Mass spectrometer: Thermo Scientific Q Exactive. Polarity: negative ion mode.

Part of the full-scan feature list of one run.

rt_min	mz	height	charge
3.11	93.035	3.3e5	-
3.11	223.029	3.2e5	-
3.11	276.978	2.7e5	-
3.11	225.026	2.6e5	-
3.11	96.922	2.2e5	-
3.11	330.919	2.0e5	1
3.11	96.962	1.5e5	-
3.11	187.109	1.1e5	-
3.11	194.906	1.0e5	-
3.11	227.023	9.9e4	-
3.11	167.834	9.5e4	-
3.11	268.801	7.8e4	-
3.11	250.981	7.1e4	-
3.11	276.931	5.5e4	-
3.11	208.845	5.3e4	-
3.11	100.040	4.8e4	-
3.12	94.965	4.3e5	-
3.12	191.020	1.7e5	-
3.12	122.976	1.3e5	-
3.12	99.962	5.8e4	-
3.12	246.992	5.6e4	-
3.12	303.997	5.4e4	-
3.12	259.013	4.9e4	-
3.12	270.798	4.8e4	-
3.13	121.944	4.3e5	-
3.13	179.038	2.8e5	-
3.13	175.001	2.0e5	-
3.13	132.954	1.7e5	-
3.13	97.965	1.5e5	-
3.13	157.976	1.3e5	-
3.13	156.018	1.2e5	-
3.13	173.885	6.3e4	-
3.13	124.988	5.4e4	-
3.13	280.150	5.4e4	-
3.13	154.881	4.8e4	-
3.14	173.004	4.5e5	-
3.14	167.836	3.6e5	-
3.14	210.983	3.5e5	-
3.14	152.884	1.5e5	-
3.14	250.048	1.4e5	-
3.14	174.839	1.4e5	-
3.14	171.889	1.3e5	-
3.14	329.152	1.1e5	-
3.14	306.058	1.1e5	-
3.14	252.045	8.5e4	-
3.14	303.013	7.6e4	-
3.14	108.902	6.5e4	-
3.14	169.835	6.4e4	-
3.14	199.038	5.7e4	-
3.14	185.022	5.3e4	-
3.14	173.829	5.1e4	-
3.14	110.899	4.8e4	-
3.15	169.833	3.5e5	-
3.15	158.847	2.1e5	-
3.15	132.900	1.9e5	-
3.15	200.023	1.9e5	-
3.15	137.892	1.4e5	-
3.15	171.832	1.3e5	-
3.15	172.842	1.2e5	-
3.15	166.833	9.7e4	-
3.15	111.009	8.9e4	-
3.15	130.992	7.7e4	-
3.15	173.045	7.5e4	-
3.15	112.988	7.5e4	-
3.15	187.061	7.4e4	-
3.15	145.014	6.0e4	-
3.15	282.984	5.3e4	-
3.15	198.907	5.2e4	-
3.16	135.895	4.3e5	-
3.16	156.866	5.9e4	-
3.16	246.913	4.9e4	-
3.17	193.815	2.9e5	-
3.17	236.005	2.4e5	-
3.17	157.863	7.6e4	-
3.17	305.172	6.7e4	-
3.17	171.831	6.3e4	-
3.17	220.065	4.6e4	-
3.18	161.876	5.2e4	-
3.18	128.901	5.0e4	-
3.18	96.939	5.0e4	-
3.18	160.061	4.9e4	-
3.18	165.068	4.8e4	-
3.19	154.869	8.0e4	-
3.19	141.868	6.7e4	-
3.19	330.032	6.1e4	-
3.20	179.038	3.6e5	-
3.20	134.866	3.2e5	-
3.20	136.863	2.5e5	-
3.20	196.811	8.2e4	-
3.20	241.056	4.8e4	-
3.21	127.897	2.0e5	-
3.21	239.059	1.8e5	-
3.21	136.862	8.2e4	-
3.21	168.030	5.3e4	-
3.21	214.884	5.0e4	-
3.22	124.984	2.9e5	-
3.22	116.051	1.1e5	-
3.22	165.069	9.9e4	-
3.22	217.119	9.3e4	-
3.22	162.042	9.0e4	-
